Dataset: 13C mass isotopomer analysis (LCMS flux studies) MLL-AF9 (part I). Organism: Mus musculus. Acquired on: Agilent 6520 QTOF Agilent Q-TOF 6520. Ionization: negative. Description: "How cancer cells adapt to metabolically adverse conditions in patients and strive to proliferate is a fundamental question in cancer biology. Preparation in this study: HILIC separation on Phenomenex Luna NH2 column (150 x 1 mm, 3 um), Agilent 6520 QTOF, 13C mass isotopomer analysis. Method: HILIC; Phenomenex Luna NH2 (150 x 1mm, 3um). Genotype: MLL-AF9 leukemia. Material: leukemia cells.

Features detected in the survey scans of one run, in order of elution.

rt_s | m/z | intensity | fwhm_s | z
836 | 503.269 | 1.9e3 | 72 | -
836 | 364.119 | 1.4e3 | 13 | -
836 | 488.268 | 1.3e3 | 12 | -
836 | 358.155 | 1.2e3 | 61 | -
837 | 343.091 | 5.5e3 | 9 | -
837 | 314.905 | 2.5e3 | 40 | -
837 | 652.212 | 1.7e3 | 72 | -
837 | 286.911 | 1.6e3 | 26 | -
837 | 635.345 | 1.4e3 | 51 | -
838 | 431.177 | 1.7e3 | 50 | 1
838 | 529.287 | 1.6e3 | 55 | -
838 | 654.212 | 1.3e3 | 49 | -
838 | 905.972 | 1.3e3 | 21 | -
838 | 333.109 | 1.2e3 | 8 | -
839 | 635.231 | 4.3e3 | 69 | -
839 | 154.946 | 3.8e3 | 88 | -
839 | 905.472 | 3.4e3 | 25 | -
839 | 501.262 | 2.2e3 | 73 | -
839 | 619.236 | 1.8e3 | 105 | -
839 | 326.034 | 1.5e3 | 23 | -
839 | 401.041 | 1.4e3 | 30 | -
840 | 232.923 | 5.5e3 | 33 | -
840 | 312.907 | 5.1e3 | 41 | 1
840 | 487.278 | 2.7e3 | 70 | -
840 | 621.331 | 2.6e3 | 11 | -
840 | 429.055 | 2.5e3 | 8 | -
840 | 399.051 | 2.3e3 | 68 | -
840 | 336.897 | 2.3e3 | 41 | -
840 | 380.904 | 1.6e3 | 40 | -
840 | 304.112 | 1.5e3 | 8 | -
840 | 311.910 | 1.5e3 | 37 | -
841 | 670.221 | 3.9e3 | 76 | -
841 | 276.931 | 2.8e3 | 44 | 1
841 | 390.130 | 1.6e3 | 48 | -
842 | 672.221 | 2.8e3 | 57 | -
842 | 195.033 | 2.5e3 | 54 | -
842 | 330.078 | 1.7e3 | 18 | -
842 | 235.180 | 1.4e3 | 79 | -
842 | 161.841 | 1.3e3 | 23 | -
843 | 618.232 | 5.9e3 | 124 | -
843 | 636.234 | 5.0e3 | 177 | -
843 | 329.092 | 2.5e3 | 46 | -
843 | 517.271 | 1.6e3 | 46 | -
843 | 270.939 | 1.5e3 | 30 | -
843 | 313.905 | 1.4e3 | 11 | -
843 | 316.060 | 1.3e3 | 10 | -
843 | 1088.037 | 1.3e3 | 20 | -
844 | 595.316 | 2.5e3 | 13 | -
844 | 637.229 | 2.1e3 | 18 | -
844 | 647.459 | 1.9e3 | 18 | -
844 | 522.108 | 1.8e3 | 14 | -
845 | 210.930 | 2.8e3 | 18 | -
845 | 502.251 | 1.3e3 | 29 | -
845 | 488.258 | 1.3e3 | 20 | -
845 | 527.281 | 1.2e3 | 4 | -
846 | 288.067 | 1.8e3 | 49 | -
846 | 389.124 | 1.8e3 | 6 | -
846 | 326.029 | 1.4e3 | 8 | -
847 | 503.010 | 1.9e3 | 8 | -
847 | 261.055 | 1.8e3 | 20 | -
848 | 171.076 | 4.9e3 | 7 | 1
848 | 271.152 | 2.8e3 | 15 | -
848 | 467.034 | 1.3e3 | 7 | -
849 | 311.096 | 5.4e3 | 8 | -
849 | 132.030 | 2.6e3 | 11 | -
849 | 329.089 | 1.7e3 | 12 | -
849 | 449.063 | 1.6e3 | 8 | -
849 | 171.136 | 1.4e3 | 39 | -
850 | 129.091 | 1.2e3 | 68 | -
851 | 171.075 | 4.5e3 | 11 | -
851 | 1126.591 | 1.2e3 | 8 | 1
851 | 527.271 | 1.2e3 | 13 | 1
852 | 160.840 | 1.9e3 | 21 | -
852 | 182.058 | 1.6e3 | 17 | -
853 | 260.087 | 3.9e3 | 7 | -
853 | 246.021 | 2.3e3 | 14 | -
853 | 401.095 | 1.9e3 | 11 | -
854 | 78.959 | 5.2e3 | 12 | -
854 | 459.057 | 1.3e3 | 6 | -
855 | 122.984 | 2.5e3 | 14 | -
855 | 471.291 | 2.0e3 | 6 | -
855 | 371.242 | 1.9e3 | 8 | -
855 | 304.060 | 1.5e3 | 10 | -
855 | 435.252 | 1.4e3 | 8 | -
856 | 644.317 | 4.8e3 | 9 | 2
856 | 470.271 | 2.7e3 | 14 | -
856 | 120.013 | 1.8e3 | 7 | -
856 | 219.041 | 1.7e3 | 15 | -
856 | 980.472 | 1.4e3 | 9 | 1
856 | 390.131 | 1.3e3 | 6 | -
856 | 486.250 | 1.2e3 | 6 | -
857 | 326.037 | 1.3e3 | 11 | -
857 | 357.227 | 1.3e3 | 5 | -
858 | 630.302 | 2.8e3 | 10 | 2
858 | 274.054 | 2.5e3 | 9 | -
858 | 167.997 | 2.2e3 | 4 | -
858 | 197.807 | 2.1e3 | 136 | -
858 | 796.544 | 2.0e3 | 32 | 1
858 | 248.043 | 1.6e3 | 12 | -
858 | 762.848 | 1.5e3 | 8 | 2
859 | 343.212 | 3.4e3 | 6 | -
859 | 431.224 | 2.7e3 | 6 | 1
859 | 421.273 | 1.2e3 | 5 | -
860 | 930.410 | 3.0e3 | 7 | 1
860 | 545.267 | 2.0e3 | 11 | 1
860 | 285.099 | 1.6e3 | 6 | -
860 | 260.920 | 1.4e3 | 6 | -
860 | 917.473 | 1.2e3 | 19 | 2
861 | 437.266 | 3.7e3 | 10 | 1
861 | 473.235 | 1.9e3 | 13 | -
861 | 997.013 | 1.7e3 | 74 | -
862 | 320.091 | 3.1e3 | 6 | -
863 | 702.340 | 2.6e3 | 7 | 1
863 | 689.315 | 2.1e3 | 7 | 2
863 | 495.307 | 1.5e3 | 9 | -
863 | 429.233 | 1.3e3 | 10 | -
864 | 859.371 | 3.0e3 | 8 | 1
864 | 489.143 | 3.0e3 | 14 | -
864 | 913.394 | 2.6e3 | 6 | -
864 | 315.181 | 2.3e3 | 10 | 1
864 | 919.417 | 1.3e3 | 7 | 1
865 | 423.286 | 4.4e3 | 12 | 1
865 | 511.124 | 2.6e3 | 16 | 1
865 | 346.034 | 1.9e3 | 14 | -
865 | 640.279 | 1.8e3 | 61 | -
865 | 425.292 | 1.7e3 | 12 | -
865 | 112.039 | 1.3e3 | 17 | -
866 | 366.042 | 5.6e3 | 12 | 1
866 | 179.045 | 3.8e3 | 14 | -
866 | 198.086 | 3.7e3 | 8 | -
866 | 184.109 | 3.6e3 | 18 | -
866 | 141.066 | 3.2e3 | 18 | -
866 | 818.208 | 2.7e3 | 11 | 1
866 | 887.345 | 2.3e3 | 15 | -
866 | 594.192 | 1.6e3 | 7 | -
866 | 211.086 | 1.4e3 | 24 | -
866 | 231.045 | 1.3e3 | 7 | -
866 | 730.369 | 1.3e3 | 7 | -
867 | 651.114 | 5.8e3 | 12 | 1
867 | 311.092 | 5.1e3 | 22 | -
867 | 640.141 | 4.9e3 | 8 | 1
867 | 127.051 | 3.1e3 | 16 | -
867 | 613.158 | 2.9e3 | 10 | 1
867 | 167.045 | 2.7e3 | 16 | -
867 | 262.086 | 2.1e3 | 6 | -
867 | 358.193 | 1.6e3 | 14 | -
868 | 210.087 | 6.1e3 | 17 | -
868 | 155.082 | 5.1e3 | 17 | -
868 | 197.056 | 4.3e3 | 17 | -
868 | 657.124 | 3.9e3 | 13 | 1
868 | 153.066 | 3.9e3 | 17 | 1
868 | 198.088 | 3.6e3 | 17 | -
868 | 261.086 | 1.5e3 | 12 | -
869 | 145.061 | 4.1e3 | 16 | -
869 | 185.057 | 2.9e3 | 16 | -
869 | 181.060 | 2.6e3 | 17 | -
869 | 216.099 | 2.3e3 | 17 | -
869 | 388.014 | 1.4e3 | 25 | -
869 | 714.335 | 1.3e3 | 10 | -
870 | 628.293 | 5.5e3 | 8 | 1
870 | 386.015 | 3.3e3 | 23 | -
870 | 344.182 | 2.0e3 | 11 | -
870 | 99.056 | 1.8e3 | 15 | -
870 | 673.098 | 1.4e3 | 14 | -
871 | 325.165 | 2.2e3 | 17 | -
871 | 238.079 | 2.0e3 | 18 | -
871 | 332.919 | 1.6e3 | 9 | -
871 | 410.049 | 1.5e3 | 21 | -
871 | 131.045 | 1.5e3 | 17 | -
872 | 643.293 | 4.4e3 | 6 | 1
872 | 682.303 | 1.8e3 | 7 | 2
872 | 129.091 | 1.3e3 | 24 | -
872 | 844.287 | 1.2e3 | 8 | -
873 | 229.095 | 2.3e3 | 4 | -
873 | 465.165 | 1.7e3 | 15 | -
873 | 469.079 | 1.6e3 | 11 | -
874 | 660.132 | 6.0e3 | 7 | 1
874 | 585.252 | 3.5e3 | 9 | -
874 | 487.269 | 1.3e3 | 10 | -
875 | 145.095 | 3.3e3 | 34 | -
875 | 567.295 | 2.6e3 | 8 | -
875 | 458.221 | 2.1e3 | 14 | -
875 | 568.298 | 1.9e3 | 8 | -
875 | 330.164 | 1.8e3 | 8 | -
875 | 569.300 | 1.6e3 | 9 | -
875 | 171.137 | 1.4e3 | 73 | -
876 | 1085.553 | 3.0e3 | 8 | 2
876 | 346.160 | 2.7e3 | 7 | -
876 | 606.278 | 1.4e3 | 12 | -
876 | 470.249 | 1.4e3 | 17 | -
877 | 479.169 | 4.1e3 | 8 | 1
877 | 243.096 | 3.6e3 | 5 | -
877 | 240.098 | 3.2e3 | 19 | -
877 | 342.163 | 2.5e3 | 8 | -
877 | 262.085 | 1.4e3 | 7 | -
878 | 227.102 | 3.9e3 | 8 | -
878 | 251.057 | 3.5e3 | 8 | -
878 | 373.171 | 2.8e3 | 6 | -
878 | 405.155 | 2.8e3 | 102 | -
878 | 543.246 | 2.7e3 | 9 | -
878 | 253.075 | 1.7e3 | 8 | -
878 | 486.241 | 1.4e3 | 17 | -
878 | 360.166 | 1.4e3 | 6 | -
878 | 472.222 | 1.4e3 | 6 | -
878 | 672.228 | 1.3e3 | 6 | -
878 | 417.190 | 1.3e3 | 10 | -
879 | 356.050 | 6.1e3 | 18 | 1
879 | 302.137 | 3.2e3 | 8 | -
879 | 332.142 | 2.7e3 | 7 | -
879 | 760.296 | 2.4e3 | 11 | 1
879 | 316.149 | 1.8e3 | 8 | -
879 | 544.239 | 1.7e3 | 8 | -
879 | 130.087 | 1.7e3 | 12 | -
879 | 502.230 | 1.6e3 | 11 | -
880 | 320.080 | 3.5e3 | 19 | -
880 | 359.155 | 3.0e3 | 9 | -
880 | 392.144 | 2.4e3 | 6 | -
880 | 415.178 | 1.5e3 | 5 | -
880 | 406.154 | 1.5e3 | 25 | -
880 | 766.327 | 1.4e3 | 8 | 1
881 | 288.116 | 3.2e3 | 9 | -
881 | 465.158 | 1.6e3 | 23 | 1
881 | 356.149 | 1.4e3 | 6 | -
881 | 327.032 | 1.4e3 | 14 | -
882 | 230.133 | 2.6e3 | 8 | -
882 | 403.167 | 1.7e3 | 7 | -
882 | 300.122 | 1.6e3 | 7 | -
882 | 239.060 | 1.5e3 | 8 | -
882 | 286.106 | 1.4e3 | 10 | -
882 | 501.261 | 1.3e3 | 84 | -
883 | 319.083 | 6.0e3 | 8 | -
883 | 257.925 | 4.1e3 | 29 | -
883 | 647.463 | 2.0e3 | 87 | -
883 | 196.108 | 1.7e3 | 19 | -
883 | 129.099 | 1.4e3 | 7 | -
884 | 330.069 | 2.3e3 | 9 | -
884 | 201.121 | 1.5e3 | 4 | -
884 | 278.087 | 1.5e3 | 8 | -
884 | 195.032 | 1.5e3 | 24 | -
884 | 321.089 | 1.3e3 | 10 | -
884 | 344.142 | 1.2e3 | 12 | -
885 | 372.139 | 2.9e3 | 9 | -
885 | 285.100 | 1.8e3 | 25 | -
885 | 331.920 | 1.4e3 | 9 | -
885 | 415.173 | 1.4e3 | 11 | -
886 | 519.109 | 3.5e3 | 27 | 1
886 | 636.243 | 2.8e3 | 88 | -
886 | 305.087 | 1.8e3 | 11 | -
886 | 503.263 | 1.6e3 | 18 | -
886 | 360.147 | 1.3e3 | 6 | -
886 | 235.178 | 1.3e3 | 38 | -
887 | 358.130 | 4.2e3 | 7 | -
887 | 227.094 | 3.3e3 | 5 | -
887 | 271.155 | 2.2e3 | 22 | -
887 | 314.906 | 1.9e3 | 9 | -
887 | 788.332 | 1.4e3 | 9 | 2
887 | 271.099 | 1.4e3 | 14 | -
888 | 376.135 | 3.2e3 | 6 | 1
888 | 289.096 | 2.7e3 | 5 | -
888 | 679.150 | 2.3e3 | 9 | 1
888 | 210.931 | 1.8e3 | 23 | -
888 | 444.133 | 1.8e3 | 29 | -
888 | 215.125 | 1.7e3 | 8 | -
888 | 124.005 | 1.5e3 | 7 | -
889 | 185.056 | 4.1e3 | 6 | -
889 | 208.934 | 3.9e3 | 25 | -
889 | 315.041 | 3.9e3 | 9 | -
889 | 399.047 | 3.5e3 | 8 | -
889 | 224.022 | 3.0e3 | 9 | -
889 | 332.915 | 2.8e3 | 25 | -
889 | 127.050 | 2.4e3 | 14 | -
889 | 157.086 | 2.1e3 | 5 | -
889 | 727.273 | 2.0e3 | 7 | -
889 | 290.096 | 1.8e3 | 6 | -
889 | 482.159 | 1.4e3 | 5 | -
890 | 274.096 | 5.8e3 | 8 | -
890 | 249.035 | 3.6e3 | 9 | -
890 | 259.921 | 3.0e3 | 28 | -
890 | 345.092 | 1.9e3 | 10 | -
890 | 201.109 | 1.8e3 | 7 | -
890 | 277.095 | 1.4e3 | 6 | -
890 | 331.917 | 1.4e3 | 14 | -
891 | 276.085 | 1.9e3 | 7 | -
891 | 407.148 | 1.5e3 | 8 | -
891 | 129.090 | 1.4e3 | 5 | -
892 | 291.085 | 3.7e3 | 8 | 1
892 | 302.099 | 3.0e3 | 5 | -
892 | 145.092 | 2.4e3 | 8 | -
892 | 244.068 | 2.3e3 | 7 | -
892 | 289.091 | 1.9e3 | 5 | -
892 | 199.071 | 1.8e3 | 5 | -
892 | 407.152 | 1.4e3 | 12 | -
892 | 317.106 | 1.3e3 | 4 | -
893 | 314.902 | 1.3e3 | 10 | -
894 | 170.046 | 3.8e3 | 6 | -
894 | 359.119 | 2.6e3 | 8 | -
894 | 947.365 | 1.9e3 | 7 | 1
894 | 379.997 | 1.3e3 | 7 | -
895 | 200.058 | 1.7e3 | 7 | -
895 | 234.076 | 1.6e3 | 9 | -
895 | 473.176 | 1.5e3 | 10 | 2
895 | 285.098 | 1.4e3 | 11 | -
896 | 114.018 | 5.2e3 | 7 | -
896 | 156.029 | 4.8e3 | 7 | -
896 | 163.053 | 2.3e3 | 7 | -
896 | 132.030 | 1.9e3 | 9 | -
897 | 423.151 | 2.4e3 | 8 | 1
898 | 85.029 | 2.0e3 | 6 | -
898 | 188.984 | 1.9e3 | 7 | -
898 | 344.028 | 1.8e3 | 7 | -
898 | 364.088 | 1.4e3 | 8 | -
899 | 168.980 | 2.4e3 | 7 | -
899 | 114.044 | 1.9e3 | 4 | -
899 | 101.024 | 1.7e3 | 7 | -
900 | 303.052 | 4.9e3 | 5 | -
900 | 367.085 | 1.8e3 | 5 | -
900 | 68.050 | 1.5e3 | 6 | -
900 | 302.057 | 1.3e3 | 4 | -
901 | 323.010 | 3.3e3 | 5 | -
901 | 145.096 | 2.1e3 | 13 | -
901 | 173.021 | 1.3e3 | 4 | -
902 | 290.041 | 2.9e3 | 5 | -
902 | 547.163 | 1.8e3 | 18 | 1
902 | 332.121 | 1.3e3 | 6 | -
902 | 121.029 | 1.3e3 | 22 | -
903 | 119.028 | 4.9e3 | 6 | -
904 | 73.027 | 4.0e3 | 10 | 1
904 | 136.022 | 3.9e3 | 6 | -
906 | 241.143 | 5.1e3 | 10 | -
907 | 387.970 | 2.0e3 | 10 | -
908 | 174.971 | 5.3e3 | 11 | -
908 | 159.009 | 4.9e3 | 10 | -
908 | 279.034 | 2.6e3 | 10 | -
908 | 134.893 | 2.3e3 | 26 | -
908 | 671.097 | 1.7e3 | 9 | 1
909 | 190.972 | 2.6e3 | 11 | -
909 | 619.160 | 2.3e3 | 8 | 1
909 | 192.975 | 1.9e3 | 11 | -
909 | 227.127 | 1.6e3 | 8 | -
909 | 137.025 | 1.4e3 | 17 | -
909 | 87.008 | 1.4e3 | 13 | -
909 | 313.004 | 1.3e3 | 5 | -
910 | 617.153 | 5.3e3 | 8 | -
910 | 617.238 | 2.8e3 | 97 | -
910 | 285.096 | 1.3e3 | 21 | -
911 | 162.838 | 1.6e3 | 18 | -
911 | 325.071 | 1.2e3 | 4 | -
914 | 672.220 | 1.7e3 | 73 | 1
914 | 367.084 | 1.7e3 | 8 | -
914 | 542.069 | 1.3e3 | 6 | -
915 | 353.071 | 2.5e3 | 7 | -
915 | 317.061 | 2.0e3 | 7 | -
916 | 316.055 | 1.9e3 | 11 | -
916 | 635.246 | 1.7e3 | 24 | -
916 | 313.045 | 1.4e3 | 9 | -
917 | 223.027 | 4.9e3 | 6 | 1
917 | 315.048 | 3.7e3 | 9 | -
917 | 132.029 | 3.4e3 | 8 | -
917 | 318.074 | 2.8e3 | 10 | -
917 | 317.057 | 2.3e3 | 5 | -
917 | 302.056 | 2.1e3 | 8 | -
917 | 173.004 | 2.1e3 | 8 | -
917 | 186.976 | 2.0e3 | 9 | -
917 | 220.028 | 1.8e3 | 9 | -
917 | 86.032 | 1.4e3 | 6 | -
917 | 309.076 | 1.3e3 | 14 | -
918 | 314.963 | 5.7e3 | 11 | 1
918 | 348.085 | 5.6e3 | 10 | 1
918 | 300.047 | 4.9e3 | 9 | 1
918 | 253.038 | 4.8e3 | 7 | -
918 | 314.046 | 2.7e3 | 8 | -
918 | 313.965 | 1.6e3 | 4 | -
918 | 364.087 | 1.4e3 | 10 | -
919 | 295.092 | 2.2e3 | 12 | -
919 | 454.109 | 1.4e3 | 9 | -
919 | 142.048 | 1.4e3 | 12 | -
920 | 330.918 | 3.3e3 | 10 | -
920 | 917.821 | 2.3e3 | 7 | 3
920 | 303.040 | 1.7e3 | 7 | -
921 | 710.047 | 5.0e3 | 8 | 1
921 | 644.028 | 3.1e3 | 9 | -
921 | 494.045 | 3.0e3 | 7 | 1
921 | 303.535 | 2.9e3 | 9 | -
921 | 362.002 | 2.0e3 | 5 | -
921 | 282.035 | 1.9e3 | 8 | -
921 | 304.538 | 1.8e3 | 8 | -
921 | 115.076 | 1.7e3 | 179 | -
921 | 646.033 | 1.7e3 | 12 | -
921 | 284.043 | 1.2e3 | 4 | -
922 | 305.044 | 3.2e3 | 14 | -
922 | 402.996 | 2.1e3 | 8 | -
922 | 709.044 | 1.5e3 | 5 | -
922 | 158.925 | 1.4e3 | 11 | -
923 | 384.983 | 6.2e3 | 9 | 1
923 | 684.049 | 5.8e3 | 8 | 1
923 | 213.014 | 3.9e3 | 5 | -
923 | 122.905 | 3.1e3 | 6 | -
923 | 177.032 | 1.3e3 | 25 | -
923 | 714.059 | 1.3e3 | 7 | 1
924 | 138.980 | 2.5e3 | 16 | -
